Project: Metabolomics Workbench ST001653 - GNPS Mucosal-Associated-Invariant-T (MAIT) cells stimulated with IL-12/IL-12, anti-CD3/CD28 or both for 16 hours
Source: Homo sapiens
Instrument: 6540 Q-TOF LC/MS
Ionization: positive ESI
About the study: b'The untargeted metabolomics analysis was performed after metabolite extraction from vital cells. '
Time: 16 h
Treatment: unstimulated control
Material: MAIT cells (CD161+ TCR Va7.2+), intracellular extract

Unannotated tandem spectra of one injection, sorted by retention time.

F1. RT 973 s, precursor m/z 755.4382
TOP at m/z 755.4409.
LOW at m/z 216.9203 218.8306 250.1760 425.8978 459.7876 478.7876 506.7229 509.7451 546.8190 595.7394 652.6855 688.6316 723.4121.

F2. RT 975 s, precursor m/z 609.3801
TOP at m/z 609.3799.
LOW at m/z 251.1794 267.0806 348.8360 356.9868 373.1832 431.2601 439.2493 485.0720 504.7901 518.7965 536.2585 574.7844 607.3711.

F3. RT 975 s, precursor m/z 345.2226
TOP at m/z 345.2238.
MID at m/z 75.0429 80.9471 90.9754 93.0703 96.0543 160.9901 211.1307 267.1460 271.0987 287.1606.
LOW at m/z 139.0722 168.8649 285.1451.

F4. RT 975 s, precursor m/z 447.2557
TOP at m/z 447.2554.
LOW at m/z 93.0676 155.0695 225.0796 249.1057 250.1744 251.1807 274.0262 285.0854 293.9031 370.2044 396.1167 419.7388 431.2062.

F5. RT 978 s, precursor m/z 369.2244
TOP at m/z 369.2257.
HIGH at m/z 139.0761 255.8627.
MID at m/z 71.0834 91.0736 139.1112 167.0826 231.9154 241.1007 247.1188 249.1855 293.1718 327.1714 354.2166.

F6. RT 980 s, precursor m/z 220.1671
TOP at m/z 139.0264 149.0210 164.1042 178.0839 220.1640.
HIGH at m/z 133.0337 184.2036.
MID at m/z 139.0610 145.0903 211.0897.

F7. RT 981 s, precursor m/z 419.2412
TOP at m/z 419.2425.
MID at m/z 99.0445 111.0438 111.0788 186.0891 193.1205 221.1676 240.1451 278.1826 327.6815 331.1910 341.2648 387.2122.
LOW at m/z 289.1028.

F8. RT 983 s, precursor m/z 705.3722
TOP at m/z 637.3843.
HIGH at m/z 638.3872 705.3715.
MID at m/z 639.3875.
LOW at m/z 515.3818.

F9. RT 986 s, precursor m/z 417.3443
TOP at m/z 220.1671.
MID at m/z 221.1697.

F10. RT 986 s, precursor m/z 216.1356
TOP at m/z 118.0403 216.1316.
MID at m/z 77.0376 149.0773 178.0595.

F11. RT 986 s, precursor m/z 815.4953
TOP at m/z 815.4933.
MID at m/z 637.3786 638.3857 705.3716.
LOW at m/z 266.2213 498.6646 544.9147 634.2441 701.3556 733.2647 770.2764 773.3469 782.8065 797.2930.

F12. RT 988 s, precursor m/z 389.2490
TOP at m/z 389.2505.
HIGH at m/z 194.1532 196.1689 198.1859.
MID at m/z 86.0964 89.0581 197.1696 308.1590 358.1917.
LOW at m/z 219.1362 233.1097 300.1906 369.1577 372.0694.

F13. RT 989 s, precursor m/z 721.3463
TOP at m/z 637.3820 653.3561.
HIGH at m/z 638.3888 654.3620.
MID at m/z 165.1116 177.1135 315.1047 321.1304 397.1194 533.3556 655.3599 656.3639 713.8090 719.3979.

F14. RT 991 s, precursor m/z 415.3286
TOP at m/z 218.1513 220.1670.
MID at m/z 219.1540.
LOW at m/z 221.1720.

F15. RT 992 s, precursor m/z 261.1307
TOP at m/z 261.1284.
MID at m/z 80.0472 94.0732 176.1489 220.1681.
LOW at m/z 94.0920 94.1215 213.1167 220.2274.

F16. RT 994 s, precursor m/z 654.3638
TOP at m/z 654.3625.
MID at m/z 206.0217 532.3588 639.3556.
LOW at m/z 207.0185 412.0793 448.7324 523.3055 534.3495 538.8027 564.8443 637.3790 639.3861 644.2429.

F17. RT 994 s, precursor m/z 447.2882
TOP at m/z 447.2910.
MID at m/z 80.9487.
LOW at m/z 99.0806 109.0363 113.0605 127.1123 193.0483 201.9942 253.1348 287.1442 303.1544 395.1647 416.2090 420.2171.

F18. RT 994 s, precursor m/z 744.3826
TOP at m/z 637.3864 744.3860.
HIGH at m/z 638.3894.
MID at m/z 90.9757 559.1627 613.3834 631.7473 639.3868 660.3593 681.8786 700.9944 714.3113 716.0896 729.3326.

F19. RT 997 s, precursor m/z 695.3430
TOP at m/z 637.3845 695.3437.
MID at m/z 113.0572 124.0486 273.1448 388.2465 638.3843 676.3500 682.2981.
LOW at m/z 519.0617 573.3362 577.2779 659.7622 671.2971.

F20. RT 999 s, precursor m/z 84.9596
TOP at m/z 63.9259.

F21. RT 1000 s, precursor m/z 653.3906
TOP at m/z 206.0213 207.0234 361.0203 459.0911 633.1208.
HIGH at m/z 282.9830 299.1191 301.1226 332.9341 472.7512 531.3497 532.3487 553.8440 570.5792.

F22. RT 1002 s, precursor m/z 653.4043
TOP at m/z 653.4067.
LOW at m/z 265.9604 282.1988 341.1262 371.2254 397.1123 474.1633 529.5860 533.5867 589.2634 591.9290 604.3340 624.2644 636.9528.

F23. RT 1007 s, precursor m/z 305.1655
TOP at m/z 86.0946 90.9744.
HIGH at m/z 172.0309 213.1672 219.1684 268.1234 275.1485 289.1785.
MID at m/z 68.9082 80.9473 96.9175 177.2006 178.1481 288.7999.

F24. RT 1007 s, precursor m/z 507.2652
TOP at m/z 85.0645 197.1163 221.0758 438.2134 451.2318 493.6699.
HIGH at m/z 105.0322 132.9886 222.1195 223.0932 422.8224 451.1734 464.2407 485.7717.

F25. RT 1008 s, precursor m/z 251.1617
TOP at m/z 121.0987 159.1194 235.1316.
HIGH at m/z 115.0323 124.0432 149.0939 171.0037 210.0681 222.1270.
MID at m/z 60.0792 125.0974 149.1284 185.0596 251.1630.

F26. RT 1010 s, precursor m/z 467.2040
TOP at m/z 467.2037.
MID at m/z 69.0670 133.0636 143.1025 179.0755 279.1165 319.1147 320.1100 320.9313 423.1962 441.2538 449.1825.
LOW at m/z 133.0842 187.0428.

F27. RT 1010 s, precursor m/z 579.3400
TOP at m/z 579.3383.
LOW at m/z 133.0848 184.1304 240.9875 357.1064 379.1700 442.8243 447.2371 461.7212 490.0898 513.0464 535.1121 547.3061 551.3189.

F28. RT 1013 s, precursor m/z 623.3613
TOP at m/z 623.3646.
MID at m/z 226.9472.
LOW at m/z 137.0187 253.9059 288.9155 362.9201 418.8775 430.9099 450.2317 450.8011 510.1817 512.7164 522.1562 548.7335.

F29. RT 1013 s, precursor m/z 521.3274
TOP at m/z 521.3282.
MID at m/z 133.1006 207.0573 375.2119 490.2440.
LOW at m/z 233.0369 276.0965 292.1100 294.1729 429.7098 443.2385 454.3590 475.7153 490.2191.

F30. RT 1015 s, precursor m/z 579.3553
TOP at m/z 579.3625.
MID at m/z 562.8122.
LOW at m/z 67.0137 73.0647 177.0458 403.1119 437.2501 440.1236 443.7995 468.1727 490.2482 517.3055 563.3336 566.5587.

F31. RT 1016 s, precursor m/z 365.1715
TOP at m/z 146.9825 161.0956 209.0796 247.0714 279.1564 322.1247 365.1684.
HIGH at m/z 73.0269 125.0932 131.0054 155.0674 166.0510 179.1023 278.1017.

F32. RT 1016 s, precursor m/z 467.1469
TOP at m/z 133.0659 467.1534.
HIGH at m/z 90.9754 144.9347.
MID at m/z 60.0782 81.0304 139.1104 165.0492 169.0447 252.0916 259.1669 331.9649 332.6673 411.2304.

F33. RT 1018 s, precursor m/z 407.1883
TOP at m/z 351.1407.
HIGH at m/z 124.0254 263.1617 282.9087 371.1978 389.2651.
MID at m/z 101.0578 137.0239 155.0669 170.0511 201.0753 265.0312 279.1342 364.1770.

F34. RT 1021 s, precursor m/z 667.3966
TOP at m/z 667.4048.
LOW at m/z 181.9101 327.9317 343.3016 399.0240 434.7866 449.8763 486.8143 556.3331 575.9669 609.3924 620.3352 640.4132 660.9255.

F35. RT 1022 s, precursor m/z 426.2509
TOP at m/z 426.2504.
MID at m/z 90.9745 129.0909 133.0631 181.0805 249.1451 269.0788.
LOW at m/z 88.0467 152.0693 209.0143 221.0449 235.0933 327.1808 391.1936.

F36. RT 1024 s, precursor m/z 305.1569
TOP at m/z 305.1551.
MID at m/z 101.0165 107.0485 109.0659 136.0613 164.9281 275.1598 289.1378.
LOW at m/z 90.9769 102.9568 127.0726 183.2095 195.0655 289.1714.

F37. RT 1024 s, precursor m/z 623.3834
TOP at m/z 623.3904.
MID at m/z 271.1395 341.2050 474.2242 489.0593 492.9675 566.0730 585.0902.
LOW at m/z 216.9189 258.1674 303.1217 352.8858 429.7985 493.2647.

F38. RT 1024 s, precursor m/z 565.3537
TOP at m/z 565.3540.
MID at m/z 82.9432 216.9225 262.1224.
LOW at m/z 90.9761 206.8887 208.1063 226.9500 272.8992 350.8887 454.8718 467.2614 521.0204 544.7916.

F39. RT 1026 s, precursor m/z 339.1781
TOP at m/z 80.9474 339.1744.
HIGH at m/z 103.9830 117.9861 139.0739 142.9368 200.1346 203.0496 221.1235 226.9871.
MID at m/z 93.0690 183.1362 210.9176 279.1222.

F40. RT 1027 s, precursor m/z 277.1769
TOP at m/z 80.9483 277.1749.
HIGH at m/z 81.0680 83.0836 90.9760 149.0194 194.0835 235.1659.
MID at m/z 95.0839 113.0615 187.1465 202.1772 209.9296 243.2083.

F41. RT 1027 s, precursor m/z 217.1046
TOP at m/z 80.9476 147.0650.
HIGH at m/z 136.9827 163.0762 166.0748 176.1014 217.1010.
MID at m/z 73.0188 80.9827 94.1077 99.0422 108.9417 163.1026 196.1630.

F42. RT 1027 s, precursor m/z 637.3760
TOP at m/z 637.3755.
MID at m/z 133.0852 194.1157 311.8989 325.0972 435.2603 486.1025 503.1124.
LOW at m/z 224.0342 240.8661 356.7937 519.1810 584.5099 619.3656.

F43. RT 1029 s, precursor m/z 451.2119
TOP at m/z 451.2128.
MID at m/z 70.0639 89.0602 96.0176 123.0413 137.0555 189.0457 220.1009 319.1982 348.0821 377.1568 397.1264 407.1722 419.2171.

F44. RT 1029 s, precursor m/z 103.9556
TOP at m/z 60.0796 62.9810 70.0652.
HIGH at m/z 64.9382.
LOW at m/z 63.0092 70.0959.

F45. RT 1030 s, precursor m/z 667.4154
TOP at m/z 667.4186.
MID at m/z 284.8179 293.1713 489.0482 608.5950 645.6840.
LOW at m/z 109.0630 317.1963 320.1864 457.1637 463.9019 554.7396 555.7778 610.2776.

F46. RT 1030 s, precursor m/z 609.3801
TOP at m/z 609.3812.
MID at m/z 405.8485.
LOW at m/z 147.0764 165.0486 239.0901 288.9221 303.1782 327.9270 435.2299 475.0776 502.7659 524.6976 577.9099 579.2843.

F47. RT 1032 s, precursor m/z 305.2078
TOP at m/z 305.2068.
MID at m/z 90.9748 99.0790 201.0022 225.1206 232.1350 237.0780 264.1190.
LOW at m/z 91.0700 187.0750 206.0377 269.1355 275.1613 287.1617.

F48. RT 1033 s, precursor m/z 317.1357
TOP at m/z 90.9755 203.1018 256.2610 261.1421 317.1332.
HIGH at m/z 79.0536 123.0390 181.0812 199.1470 213.8939 231.0751.
MID at m/z 111.0416 233.0729 307.7933.

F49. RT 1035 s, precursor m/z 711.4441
TOP at m/z 711.4490.
MID at m/z 657.0604 703.8884.
LOW at m/z 234.8940 372.8752 442.8738 460.8002 477.7801 526.2239 645.5119 648.7935 661.0862 666.9489 697.1086.

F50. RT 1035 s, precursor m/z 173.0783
TOP at m/z 96.9599 146.0819.
HIGH at m/z 88.0103 98.9713 161.0830.
MID at m/z 116.0706.
LOW at m/z 146.1351.

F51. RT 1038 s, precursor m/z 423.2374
TOP at m/z 423.2320.
MID at m/z 82.9432 88.0383 90.9757 101.0588 117.0620 176.9846 220.9349 263.1633 355.1220 365.1947 368.1697 379.8159 392.2549.

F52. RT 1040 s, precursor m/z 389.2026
TOP at m/z 73.0300 80.9468 87.0434 138.0661 143.0670 149.0553 182.0765 214.9162 259.0001 316.0558 321.2080 323.0812 331.1025 359.1841.

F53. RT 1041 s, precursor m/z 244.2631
TOP at m/z 62.0614 71.0861 244.2595.
HIGH at m/z 85.0992 120.0523 128.0013 146.1186 185.1496 213.1087.
MID at m/z 62.0842 64.9771 144.8392 196.9526.
LOW at m/z 157.8251.

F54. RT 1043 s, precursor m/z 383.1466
TOP at m/z 103.0369 187.0192 197.0760 209.1197 341.2164.
HIGH at m/z 89.0607 147.0664 253.1154 297.2410 309.1662 334.1899 345.2003 358.2540 365.2117.

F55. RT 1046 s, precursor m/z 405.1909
TOP at m/z 405.1873.
MID at m/z 174.0904.
LOW at m/z 67.0136 97.0648 153.0520 252.0194 282.0377 291.1100 307.1744 317.2092 339.1549 347.1813 361.1583 389.2253.

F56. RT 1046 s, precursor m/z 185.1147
TOP at m/z 79.0276 113.9622 130.1574.
HIGH at m/z 85.9454 98.9607 99.9699 123.1121 145.1006.
MID at m/z 74.0950 79.0666 82.0135 84.9592 142.0747 145.1530.

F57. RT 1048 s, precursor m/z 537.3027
TOP at m/z 537.3027.
MID at m/z 144.0771 506.2898.
LOW at m/z 89.0577 103.0364 128.9547 151.0843 187.1324 256.8902 364.1816 411.1597 433.1782 435.1535 479.3087.

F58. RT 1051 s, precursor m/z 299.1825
TOP at m/z 299.1824.
MID at m/z 84.9587 95.0834 109.0985 111.0807 133.0849 209.0162.
LOW at m/z 75.9722 76.1002 109.1266 209.0613 240.2334 283.1722 284.2941.

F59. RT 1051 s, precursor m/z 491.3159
TOP at m/z 491.3173.
MID at m/z 90.9743 218.1201 288.9208 320.0539 355.1473 437.1764.
LOW at m/z 149.0570 207.0983 226.9473 275.1799 368.7022 440.2496 461.2836.

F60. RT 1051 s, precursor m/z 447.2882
TOP at m/z 447.2912.
MID at m/z 80.9486 89.0575 123.0409 167.0672 177.1113 243.0854 282.1349 285.1040 387.1669 396.1735 404.7179 427.2269 432.2442.

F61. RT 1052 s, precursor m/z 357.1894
TOP at m/z 357.1877.
HIGH at m/z 90.9751.
MID at m/z 91.9789 93.0697 148.9826 174.0909 194.8752 203.0566 230.1051 285.1318 327.1923.
LOW at m/z 226.2204 240.2393 340.2354.

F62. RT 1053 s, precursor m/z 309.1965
TOP at m/z 209.1169 237.1112.
MID at m/z 67.0538 135.0421 153.0540 155.1026 167.1056 181.0467 181.1214 191.1046 210.1199 238.1140 292.1360 309.1989.

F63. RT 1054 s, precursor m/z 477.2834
TOP at m/z 477.2842.
MID at m/z 443.2331.
LOW at m/z 89.0576 101.0585 169.0447 197.0425 226.2152 261.1056 272.1096 303.1542 411.1202 418.2289 427.0717 447.2691.

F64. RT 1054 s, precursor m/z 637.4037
TOP at m/z 637.4092.
MID at m/z 101.0582.
LOW at m/z 228.9549 238.0586 357.2083 365.8870 399.8276 459.8594 485.0808 506.2701 509.2914 517.3209 567.2526 582.4390.

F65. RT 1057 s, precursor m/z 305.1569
TOP at m/z 305.1570.
MID at m/z 84.9582 85.0638 96.9942 143.0333 249.2019 257.2671 277.1786 287.1615.
LOW at m/z 80.9952 185.8874 194.7897 216.0027 247.8984.

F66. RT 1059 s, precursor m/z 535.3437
TOP at m/z 535.3439.
MID at m/z 90.9752 491.2929.
LOW at m/z 64.9769 124.0731 133.0842 331.9235 365.2308 368.1076 423.1205 424.0758 453.1830 469.1736 479.2628.

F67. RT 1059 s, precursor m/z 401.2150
TOP at m/z 401.2139.
MID at m/z 96.0857 139.0739 195.0969 223.0941 231.0828 313.1631 317.2089 333.1983 357.1839 365.2621.
LOW at m/z 90.9771 135.0041 232.0851.

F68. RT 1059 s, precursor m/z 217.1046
TOP at m/z 127.0084 217.1028.
HIGH at m/z 69.0338 80.9465 90.9745 92.0481 98.9748.
MID at m/z 92.0749 127.0445 127.0724.
LOW at m/z 80.9772.

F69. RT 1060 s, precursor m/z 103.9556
TOP at m/z 62.9287 77.0367.
MID at m/z 67.1564 77.0721 78.7394 89.7169.

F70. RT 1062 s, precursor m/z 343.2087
TOP at m/z 240.2315 343.2083.
MID at m/z 241.2355.
LOW at m/z 183.1739.

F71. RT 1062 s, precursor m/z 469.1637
TOP at m/z 83.0476 87.0444 97.0242 172.9618.
HIGH at m/z 76.9982 79.0153 101.0575 112.0740 166.0744 234.1011 319.1144 325.1747 413.1942 426.2253.

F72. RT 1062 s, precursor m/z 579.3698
TOP at m/z 579.3701.
LOW at m/z 90.9770 164.9200 214.0970 222.1006 226.9495 294.2316 297.1761 303.1201 331.8414 335.1789 345.1827 361.2307 494.0975.

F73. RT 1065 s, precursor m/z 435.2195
TOP at m/z 379.1706.
MID at m/z 80.9465 89.0593 121.0258 135.0693 184.8853 205.0576 229.0767 275.1459 281.1263 362.2336 380.1763 405.2579.
LOW at m/z 342.2421.

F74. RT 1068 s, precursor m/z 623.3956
TOP at m/z 623.3953.
LOW at m/z 69.0689 80.9466 153.0876 216.9204 366.8152 380.6880 396.2498 420.8850 425.1811 425.2056 454.1830 490.7427 556.7156.

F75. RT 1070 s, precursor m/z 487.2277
TOP at m/z 419.2398.
MID at m/z 90.9748 147.0405 147.0642 420.2438 421.2421 487.2318.
LOW at m/z 87.0438 117.0574.

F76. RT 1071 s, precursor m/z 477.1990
TOP at m/z 419.2395.
HIGH at m/z 80.9481.
MID at m/z 82.9441 371.7963 420.2439 426.2115.
LOW at m/z 125.0941 206.1138 412.7250.

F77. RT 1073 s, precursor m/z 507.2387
TOP at m/z 507.2408.
MID at m/z 89.0578 195.1168 260.8895 293.1958 371.7828 385.2357 391.0696 395.7279 409.2217 417.2528 451.1973 452.0605.
LOW at m/z 466.2386.

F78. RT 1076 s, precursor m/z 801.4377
TOP at m/z 801.4362.
HIGH at m/z 389.1924.
MID at m/z 156.0742 158.9627 469.9225 610.3175 665.2868 665.9968 667.6958 685.1038 758.7983 783.0222.
LOW at m/z 423.8185 756.7588.

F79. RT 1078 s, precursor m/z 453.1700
TOP at m/z 453.1688.
LOW at m/z 68.0240 123.0411 129.9840 133.0863 157.1006 198.0840 203.0595 225.1049 239.0899 263.1256 311.1706 396.1050 397.1068.

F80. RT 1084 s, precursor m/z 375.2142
TOP at m/z 375.2162.
MID at m/z 62.9799 158.0790 177.0466 260.1321 309.1662 310.8521 317.1732 319.1808 343.2192 358.1586 360.2269.
LOW at m/z 72.9050 246.2255.

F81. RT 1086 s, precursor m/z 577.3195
TOP at m/z 577.3184.
LOW at m/z 89.0564 117.0515 117.0905 226.9458 259.1343 382.7261 438.1891 485.2719 489.4635 519.3000 543.3238 543.8260 550.3293.

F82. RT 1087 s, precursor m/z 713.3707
TOP at m/z 713.3699.
LOW at m/z 89.0588 296.8615 424.9363 437.1977 442.8709 475.9903 484.2935 516.8535 579.0095 634.3466 681.3999 687.3892 696.9549.

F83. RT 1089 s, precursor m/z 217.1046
TOP at m/z 84.9598 217.1021.
HIGH at m/z 80.9470.
MID at m/z 84.9878 173.1959 190.9923 198.8414.

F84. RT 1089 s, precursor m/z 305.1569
TOP at m/z 305.1579.
MID at m/z 91.0558 157.0621 172.0310 175.1070 177.0853 199.0623 210.1006 249.1795 263.2054.
LOW at m/z 92.0583 171.2136 212.2379 262.1371.

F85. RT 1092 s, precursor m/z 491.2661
TOP at m/z 491.2732.
MID at m/z 71.9829 80.0223 80.9469 89.0600 133.0851 165.0890 220.9320 233.1727 248.1245 266.1689 288.9198 387.1528 420.7704.

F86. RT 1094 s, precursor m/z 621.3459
TOP at m/z 621.3463.
LOW at m/z 89.0595 198.8584 216.9209 323.1477 349.1608 416.8867 421.2469 489.2617 563.3354 564.3400 569.1041 587.8281 605.0007.

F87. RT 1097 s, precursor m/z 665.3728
TOP at m/z 665.3713.
LOW at m/z 87.0418 119.0683 183.0627 239.1641 379.2097 413.0421 464.8958 531.7818 577.3271 581.8044 582.3685 597.8683 607.3693.

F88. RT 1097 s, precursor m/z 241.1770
TOP at m/z 139.0719 155.9491 185.1293.
HIGH at m/z 70.0637 165.1286 181.0072 194.9901 241.1751.
MID at m/z 86.1219 103.9417 139.1084.

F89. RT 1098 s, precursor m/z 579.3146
TOP at m/z 579.3134.
LOW at m/z 125.0566 138.0643 183.0610 190.1027 218.9196 237.1533 254.2449 307.8900 395.2591 467.0813 471.7428 548.5488 555.9765.

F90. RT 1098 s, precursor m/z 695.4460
TOP at m/z 695.4508.
MID at m/z 288.9190 373.2064 514.7529.
LOW at m/z 255.0817 277.1728 353.1429 356.9012 425.9140 502.8561 573.6792 606.9218 628.1140 637.4036.

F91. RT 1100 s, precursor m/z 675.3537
TOP at m/z 607.3644.
HIGH at m/z 608.3670.
MID at m/z 89.0584 189.1461 203.1624 288.9200 609.3713 629.3389.
LOW at m/z 218.9150 407.2345.
